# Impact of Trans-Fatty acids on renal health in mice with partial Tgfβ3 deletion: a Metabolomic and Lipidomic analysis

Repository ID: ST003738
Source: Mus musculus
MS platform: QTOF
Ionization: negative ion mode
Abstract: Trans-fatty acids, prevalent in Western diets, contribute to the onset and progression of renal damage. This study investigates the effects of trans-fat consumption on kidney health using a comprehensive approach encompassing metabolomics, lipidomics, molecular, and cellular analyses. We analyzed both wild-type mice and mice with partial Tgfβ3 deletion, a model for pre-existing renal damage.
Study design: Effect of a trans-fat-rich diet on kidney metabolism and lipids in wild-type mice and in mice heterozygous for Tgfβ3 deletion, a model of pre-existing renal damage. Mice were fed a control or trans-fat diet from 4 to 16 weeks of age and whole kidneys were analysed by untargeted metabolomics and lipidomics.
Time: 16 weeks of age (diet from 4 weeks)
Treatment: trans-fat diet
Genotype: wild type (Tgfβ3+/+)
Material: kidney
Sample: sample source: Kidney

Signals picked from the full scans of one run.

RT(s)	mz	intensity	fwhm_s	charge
953	827.627	2.5e3	33	1
953	882.584	1.2e3	14	-
953	74.991	1.2e3	48	-
953	1000.520	1.1e3	30	-
953	1032.536	9.0e2	32	-
953	1068.507	8.6e2	10	-
954	1014.708	1.9e3	29	1
954	967.559	1.6e3	61	-
954	218.985	9.4e2	56	-
954	845.562	9.0e2	23	-
955	902.599	1.2e3	41	-
955	194.989	8.7e2	38	-
955	132.867	8.3e2	6	-
956	636.557	3.1e3	15	1
956	960.544	9.4e2	34	1
957	1007.539	1.1e3	39	-
957	735.478	8.7e2	6	-
957	822.558	8.6e2	43	-
958	844.557	1.8e3	37	-
958	871.574	1.1e3	24	-
958	905.110	9.9e2	43	-
960	966.563	3.1e3	37	-
960	984.540	1.6e3	44	-
960	979.130	1.6e3	122	1
960	890.563	1.4e3	11	-
960	956.549	1.2e3	26	1
960	294.182	8.4e2	62	-
961	810.609	2.3e3	20	-
961	882.596	1.5e3	10	-
961	1058.550	1.2e3	39	1
961	1052.527	9.9e2	36	-
961	248.966	9.6e2	14	-
962	977.132	2.8e3	122	-
962	352.858	8.7e2	27	-
963	818.584	1.6e3	37	-
963	1015.544	1.0e3	35	-
963	756.074	8.8e2	23	-
964	955.548	1.9e3	26	-
965	969.557	9.5e2	38	-
966	908.593	1.9e3	75	-
966	896.607	1.2e3	12	-
966	1042.553	1.2e3	38	1
966	962.142	1.1e3	126	1
966	1036.545	1.1e3	40	-
966	930.645	1.0e3	9	-
967	978.130	2.5e3	120	-
967	856.510	1.3e3	60	-
967	771.519	1.1e3	60	-
967	896.559	9.8e2	17	-
967	850.560	9.2e2	12	-
967	198.966	8.8e2	19	-
967	731.957	8.6e2	129	-
968	974.569	2.5e3	33	-
968	904.572	1.8e3	12	-
968	968.556	1.6e3	45	-
968	327.184	1.1e3	68	-
968	136.909	8.4e2	14	-
969	166.866	9.8e2	18	-
969	964.139	9.2e2	39	-
970	718.538	1.6e3	13	-
970	904.513	1.0e3	15	-
971	1028.057	1.2e3	12	-
971	819.592	8.8e2	24	-
972	1005.051	3.1e3	12	2
972	842.605	8.8e2	13	3
973	762.369	1.2e3	24	-
973	797.533	1.1e3	56	-
973	97.932	9.2e2	17	-
974	975.571	1.8e3	30	-
974	1028.550	1.4e3	13	-
974	1029.058	8.8e2	8	-
974	924.937	8.5e2	107	-
975	786.369	8.8e2	8	-
976	753.474	1.8e3	22	1
976	796.397	1.6e3	16	1
976	727.474	1.4e3	18	-
976	962.469	1.1e3	57	-
976	150.009	1.1e3	243	-
976	913.568	9.9e2	23	-
976	857.512	9.6e2	42	-
976	764.368	9.1e2	15	-
977	297.047	1.9e3	278	-
977	782.425	1.7e3	14	-
977	787.590	1.2e3	14	-
977	777.474	1.2e3	15	-
977	806.426	1.1e3	11	-
977	751.474	1.0e3	14	-
977	74.991	9.1e2	38	-
978	772.397	2.1e3	22	1
978	255.010	9.3e2	32	-
979	176.950	8.4e2	31	-
980	1152.761	3.1e3	12	1
980	826.640	1.9e3	12	-
980	148.900	1.0e3	122	-
980	1106.755	9.8e2	7	-
980	905.576	9.2e2	25	-
981	910.452	1.4e3	67	-
981	1023.438	1.1e3	79	-
981	723.500	1.0e3	69	-
982	901.501	2.0e3	73	-
